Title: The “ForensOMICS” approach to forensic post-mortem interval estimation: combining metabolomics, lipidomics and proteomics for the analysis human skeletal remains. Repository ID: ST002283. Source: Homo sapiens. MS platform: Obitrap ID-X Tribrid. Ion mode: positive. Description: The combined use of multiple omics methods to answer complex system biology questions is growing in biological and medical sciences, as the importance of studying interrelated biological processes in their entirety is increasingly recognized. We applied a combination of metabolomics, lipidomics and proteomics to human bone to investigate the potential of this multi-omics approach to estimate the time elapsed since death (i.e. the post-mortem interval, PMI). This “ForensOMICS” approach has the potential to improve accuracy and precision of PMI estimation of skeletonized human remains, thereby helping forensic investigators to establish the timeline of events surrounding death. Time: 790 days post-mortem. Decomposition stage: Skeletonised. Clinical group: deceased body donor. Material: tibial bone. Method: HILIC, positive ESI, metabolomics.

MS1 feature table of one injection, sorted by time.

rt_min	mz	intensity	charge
2.68	506.2579	1.0e5	-
2.68	194.0809	9.3e4	-
2.68	287.2074	7.9e4	-
2.68	349.1482	7.5e4	-
2.69	265.1155	2.5e5	-
2.69	309.1552	1.5e5	-
2.69	960.5932	1.5e5	1
2.69	736.4319	1.4e5	-
2.69	650.4385	1.3e5	-
2.69	916.5669	1.3e5	-
2.69	507.2425	1.0e5	-
2.69	253.1162	9.3e4	-
2.69	189.0520	8.5e4	-
2.69	776.4862	8.2e4	-
2.69	520.2738	6.9e4	-
2.70	243.1335	2.2e5	-
2.70	810.9989	1.6e5	2
2.70	278.1472	1.4e5	-
2.70	298.1392	1.1e5	-
2.70	421.2594	9.0e4	-
2.70	780.4572	8.6e4	-
2.70	498.2920	7.3e4	-
2.70	144.0652	6.4e4	-
2.71	272.2579	2.9e5	1
2.71	351.2064	1.8e5	-
2.71	239.1385	1.5e5	-
2.71	256.1651	1.3e5	-
2.71	802.4853	1.1e5	2
2.71	554.0584	1.1e5	-
2.71	167.1176	1.0e5	-
2.71	622.1036	8.8e4	-
2.71	314.2181	8.5e4	-
2.71	465.2848	8.2e4	2
2.71	412.2551	8.0e4	-
2.71	705.0112	7.3e4	-
2.71	807.4952	7.0e4	-
2.71	443.2724	6.6e4	-
2.71	342.2124	6.5e4	-
2.71	212.1390	6.4e4	-
2.72	286.1756	9.4e4	-
2.72	342.2021	7.7e4	-
2.73	123.0550	2.0e5	-
2.73	180.0652	1.9e5	-
2.73	150.1274	1.1e5	-
2.73	442.2294	8.6e4	-
2.73	140.0703	7.5e4	-
2.73	362.1377	6.7e4	-
2.73	170.9695	6.5e4	-
2.74	186.0757	1.6e5	-
2.74	252.1590	9.0e4	-
2.74	280.1648	8.3e4	-
2.74	167.1063	7.7e4	-
2.75	330.1654	3.0e5	-
2.75	352.1477	1.6e5	-
2.75	255.1334	1.3e5	-
2.76	173.4582	2.4e5	-
2.76	199.1073	2.4e5	-
2.76	227.1386	1.4e5	-
2.76	173.0917	1.1e5	-
2.76	184.1118	1.1e5	-
2.76	216.1339	1.0e5	-
2.76	196.1077	1.0e5	-
2.76	416.2139	9.7e4	-
2.76	375.2240	8.7e4	-
2.76	290.2069	8.7e4	-
2.76	812.5041	8.4e4	-
2.76	398.2398	7.8e4	-
2.76	355.2590	7.5e4	-
2.76	264.0951	6.8e4	-
2.76	272.1236	6.8e4	-
2.77	227.1750	2.5e5	-
2.77	279.1311	1.7e5	-
2.77	120.0805	8.9e4	-
2.78	427.3892	1.3e5	-
2.79	585.3988	2.5e5	1
2.79	625.3913	2.2e5	-
2.79	235.1688	1.3e5	-
2.79	439.2548	1.0e5	-
2.79	620.4361	7.8e4	-
2.80	206.1382	2.6e5	-
2.80	170.0557	2.1e5	-
2.80	413.2395	1.9e5	-
2.80	197.0917	1.8e5	-
2.80	173.4614	1.5e5	-
2.80	324.1537	1.4e5	-
2.80	357.1766	1.4e5	-
2.80	379.1590	1.1e5	-
2.80	229.1179	9.7e4	-
2.80	169.0968	8.0e4	-
2.80	310.1754	7.4e4	-
2.80	461.2373	7.2e4	-
2.80	651.4545	6.9e4	-
2.80	572.3068	6.6e4	-
2.80	166.0859	6.4e4	-
2.81	116.0703	1.6e5	-
2.81	464.2989	3.4e5	3
2.83	217.0967	3.5e5	-
2.83	638.4701	3.5e5	2
2.83	734.0182	3.2e5	2
2.83	704.5095	3.2e5	-
2.83	210.1232	2.9e5	-
2.83	756.0312	2.7e5	-
2.83	507.2440	2.7e5	-
2.83	410.1708	2.6e5	1
2.83	572.4314	2.5e5	-
2.83	557.9138	2.5e5	-
2.83	813.5714	2.3e5	1
2.83	723.4636	2.2e5	1
2.83	835.5848	2.2e5	2
2.83	857.5973	2.2e5	2
2.83	792.5619	2.1e5	-
2.83	640.7370	1.9e5	-
2.83	235.1072	1.8e5	-
2.83	487.9743	1.7e5	3
2.83	257.0892	1.7e5	-
2.83	533.7170	1.7e5	3
2.83	463.2163	1.6e5	-
2.83	242.1494	1.6e5	-
2.83	821.5686	1.6e5	-
2.83	607.4281	1.6e5	-
2.83	250.1797	1.6e5	-
2.83	486.2915	1.5e5	-
2.83	441.2339	1.5e5	-
2.83	282.1422	1.5e5	-
2.83	684.5605	1.5e5	-
2.83	624.4545	1.5e5	-
2.83	303.2021	1.4e5	-
2.83	788.6078	1.4e5	-
2.83	876.6599	1.4e5	-
2.83	920.6854	1.4e5	1
2.83	611.7205	1.4e5	-
2.83	167.1175	1.3e5	-
2.83	421.2077	1.3e5	-
2.83	718.5087	1.3e5	-
2.83	277.1155	1.2e5	-
2.83	682.9980	1.2e5	-
2.83	526.4306	1.2e5	-
2.83	483.8775	1.1e5	-
2.83	813.0044	1.1e5	-
2.83	240.1337	1.0e5	-
2.83	372.2237	1.0e5	-
2.83	144.0804	1.0e5	-
2.83	254.1494	1.0e5	-
2.83	778.5452	1.0e5	-
2.83	636.7783	9.9e4	-
2.83	468.3888	9.8e4	-
2.83	341.2432	9.7e4	-
2.83	212.1389	9.6e4	-
2.83	558.2912	9.6e4	-
2.83	447.2229	9.4e4	-
2.83	496.4200	9.3e4	-
2.83	512.4147	9.0e4	-
2.83	458.6234	8.8e4	-
2.83	258.1443	8.8e4	-
2.83	427.2546	8.8e4	-
2.83	804.4911	8.7e4	-
2.83	593.0871	8.6e4	-
2.83	369.2132	8.3e4	-
2.83	286.1868	8.1e4	-
2.83	224.1005	7.8e4	-
2.83	424.3634	7.6e4	-
2.83	298.1856	7.6e4	-
2.83	720.4798	7.4e4	-
2.83	434.2371	7.2e4	-
2.83	158.0597	7.1e4	-
2.83	158.1648	7.0e4	-
2.83	260.1602	7.0e4	-
2.83	206.1018	6.8e4	-
2.83	524.4513	6.6e4	-
2.83	371.1924	6.6e4	-
2.84	323.1685	3.4e5	-
2.84	204.1225	3.0e5	-
2.84	280.1263	2.3e5	-
2.84	301.1864	1.0e5	-
2.84	408.2223	1.0e5	-
2.84	473.2988	9.2e4	3
2.84	616.9588	8.6e4	-
2.84	369.1768	6.5e4	-
2.86	406.2082	8.4e4	-
2.87	335.1319	9.3e4	-
2.87	454.2655	7.2e4	-
2.88	471.2919	1.1e5	-
2.88	114.0910	9.2e4	-
2.88	455.2109	8.4e4	-
2.88	269.0529	8.2e4	-
2.88	289.1209	8.2e4	-
2.88	358.2948	8.1e4	-
2.89	184.1076	1.8e5	-
2.89	239.0997	1.8e5	-
2.89	199.0709	1.7e5	-
2.89	399.3578	1.6e5	-
2.89	130.0859	1.4e5	-
2.89	183.1123	1.2e5	-
2.89	142.0495	1.1e5	-
2.89	114.0546	1.0e5	-
2.89	121.9658	9.1e4	-
2.89	312.1546	8.7e4	-
2.89	311.1029	8.4e4	-
2.89	338.1683	8.0e4	-
2.89	316.1861	7.5e4	-
2.89	275.1054	6.3e4	-
2.90	842.5248	3.0e5	-
2.90	298.1641	1.0e5	-
2.90	276.1547	7.4e4	-
2.90	174.1120	7.4e4	-
2.93	778.0441	2.6e5	-
2.93	684.5605	2.4e5	-
2.93	351.1659	2.3e5	-
2.93	879.6097	2.2e5	-
2.93	282.2784	2.2e5	-
2.93	568.0289	1.8e5	-
2.93	349.1837	1.7e5	-
2.93	327.2271	1.5e5	-
2.93	964.7123	1.4e5	-
2.93	861.6683	1.3e5	-
2.93	901.6222	1.2e5	-
2.93	663.4531	1.2e5	-
2.93	142.0859	1.2e5	-
2.93	633.2725	1.1e5	-
2.93	437.2352	1.0e5	-
2.93	269.0738	1.0e5	-
2.93	817.6411	1.0e5	-
2.93	393.2103	9.8e4	-
2.93	452.2493	8.8e4	-
2.93	568.4774	8.6e4	-
2.93	729.5901	8.3e4	-
2.93	391.1589	7.5e4	-
2.93	265.0789	7.2e4	-
2.93	331.0013	7.2e4	-
2.93	111.0913	7.0e4	-
2.93	168.0651	6.9e4	-
2.93	386.2281	6.8e4	-
2.93	610.2848	6.6e4	-
2.93	480.4256	6.3e4	-
2.95	608.3839	3.5e5	-
2.95	350.1683	3.4e5	-
2.95	734.0181	3.4e5	-
2.95	712.0053	3.3e5	2
2.95	328.1860	3.2e5	-
2.95	755.5292	3.2e5	-
2.95	124.0389	3.0e5	-
2.95	236.1639	2.8e5	-
2.95	621.7687	2.8e5	-
2.95	652.4097	2.7e5	-
2.95	302.1703	2.6e5	-
2.95	505.8905	2.3e5	2
2.95	690.4938	2.2e5	-
2.95	951.5873	2.2e5	2
2.95	513.8877	2.0e5	-
2.95	857.5969	2.0e5	2
2.95	386.2395	2.0e5	-
2.95	308.1575	1.9e5	-
2.95	286.1391	1.9e5	-
2.95	401.2142	1.8e5	-
2.95	799.5555	1.7e5	-
2.95	992.7425	1.7e5	1
2.95	607.0939	1.7e5	-
2.95	821.5675	1.5e5	2
2.95	563.7361	1.5e5	-
2.95	308.1211	1.5e5	-
2.95	322.1369	1.5e5	-
2.95	602.4412	1.4e5	-
2.95	198.1232	1.4e5	-
2.95	187.1071	1.4e5	-
2.95	721.5055	1.3e5	-
2.95	348.1527	1.3e5	-
2.95	423.2750	1.3e5	-
2.95	467.3004	1.3e5	-
2.95	660.9846	1.2e5	-
2.95	577.8672	1.2e5	-
2.95	481.1720	1.2e5	-
2.95	454.2292	1.2e5	-
2.95	740.4621	1.2e5	-
2.95	294.1421	1.2e5	-
2.95	344.1922	1.2e5	-
2.95	371.2401	1.1e5	-
2.95	744.5811	1.1e5	-
2.95	292.1264	1.1e5	-
2.95	666.4687	1.1e5	-
2.95	362.2531	1.0e5	-
2.95	379.1950	9.7e4	-
2.95	865.5969	9.6e4	-
2.95	920.6859	9.3e4	-
2.95	616.9586	8.9e4	-
2.95	636.4445	8.9e4	-
2.95	274.2734	8.7e4	-
2.95	183.0759	8.4e4	-
2.95	410.1708	8.1e4	-
2.95	843.0264	8.1e4	-
2.95	126.0910	7.8e4	-
2.95	459.1904	7.8e4	-
2.95	154.0859	7.5e4	-
2.95	597.7505	7.0e4	-
2.95	178.1222	6.9e4	-
2.95	184.9851	6.6e4	-
2.95	166.0858	6.5e4	-
2.95	568.7336	6.4e4	-
2.96	929.5738	2.4e5	2
2.96	652.4534	1.9e5	-
2.96	254.1129	1.7e5	-
2.96	680.4479	1.5e5	-
2.96	555.3520	1.5e5	-
2.96	227.1860	1.3e5	-
2.96	974.1029	8.9e4	-
2.96	320.1598	7.5e4	-
2.96	583.0744	7.4e4	-
2.96	524.7078	6.6e4	-
2.97	160.0964	1.7e5	-
2.97	421.1695	8.7e4	-
2.97	171.1124	8.3e4	-
2.97	172.0963	7.2e4	-
2.97	326.1704	6.9e4	-
2.98	669.7538	1.9e5	3
2.98	256.1286	1.0e5	-
2.98	324.1159	1.0e5	-
2.98	197.1756	9.9e4	-
2.98	251.0996	8.8e4	-
2.98	494.2588	7.4e4	-
2.98	199.1225	6.4e4	-
3.00	214.1181	2.7e5	-
3.00	472.2759	2.0e5	-
3.00	483.2919	1.9e5	-
3.00	418.2645	1.3e5	-
3.00	684.7636	1.3e5	-
3.00	381.2131	1.1e5	-
3.00	401.2427	1.0e5	-
3.00	409.1692	7.2e4	-
3.00	506.3162	6.9e4	-
3.00	677.3254	6.5e4	-
3.01	321.1536	1.1e5	-
3.01	462.2905	7.9e4	-
3.01	505.2743	6.7e4	-
3.02	367.2689	1.5e5	-
3.02	495.2568	1.1e5	-
3.02	343.1372	1.0e5	-
3.02	304.1285	1.0e5	-
3.02	264.1316	9.3e4	-
3.02	295.2262	8.7e4	-
3.03	406.2059	1.4e5	-
3.03	143.0811	1.3e5	-
3.03	334.2369	1.0e5	-
3.03	357.2241	7.6e4	-
3.03	387.1875	7.4e4	-
3.04	420.2215	3.0e5	1
3.04	156.1127	2.7e5	-
3.04	167.0787	2.2e5	-
3.04	398.2395	2.1e5	-
3.04	384.2241	1.6e5	-
3.04	323.1319	1.2e5	-
3.04	301.1499	1.1e5	-
3.04	449.2003	9.3e4	-
3.04	170.0920	7.4e4	-
3.04	374.2383	7.1e4	-
3.04	701.5577	6.4e4	-
3.05	371.3268	3.3e5	1
3.05	243.1697	2.7e5	-
3.05	337.1861	1.4e5	-
3.05	357.2125	1.1e5	-
3.05	291.1409	7.1e4	-
3.06	340.2591	1.9e5	-
3.06	296.1234	1.3e5	-
3.06	423.1848	8.9e4	-
3.07	250.1099	6.8e4	-
3.08	355.1972	2.6e5	-
3.08	313.1859	2.5e5	-
3.08	449.2391	2.2e5	-
3.08	394.2060	2.1e5	-
3.08	310.1374	1.9e5	-
3.08	638.4379	1.8e5	1
3.08	372.2241	1.7e5	-
3.08	187.1259	1.1e5	-
3.08	395.1915	9.9e4	-
3.08	553.7239	8.4e4	-
3.08	399.1871	7.7e4	-
3.08	538.2315	7.4e4	-
3.09	367.1976	3.4e5	1
3.09	652.4160	2.9e5	1
3.09	622.3625	2.3e5	-
3.09	328.1861	1.9e5	-
3.09	666.3893	1.6e5	-
3.09	383.2404	1.4e5	-
3.09	710.4154	1.1e5	-
3.09	258.1442	1.1e5	-
3.09	167.0811	1.1e5	-
3.09	457.2765	1.0e5	-
3.09	136.1117	1.0e5	-
3.09	339.2023	9.2e4	-
3.09	484.2760	9.1e4	-
3.09	332.2213	8.2e4	-
3.09	268.1277	7.4e4	-
3.09	201.1229	7.4e4	-
3.09	110.0597	7.3e4	-
3.10	296.1599	3.5e5	-
3.10	421.2057	2.7e5	-
3.10	265.1154	2.5e5	-
3.10	335.1686	2.2e5	-
3.10	173.4606	2.1e5	-
3.10	199.1073	1.9e5	-
3.10	749.3673	1.7e5	-
3.10	140.0703	1.7e5	-
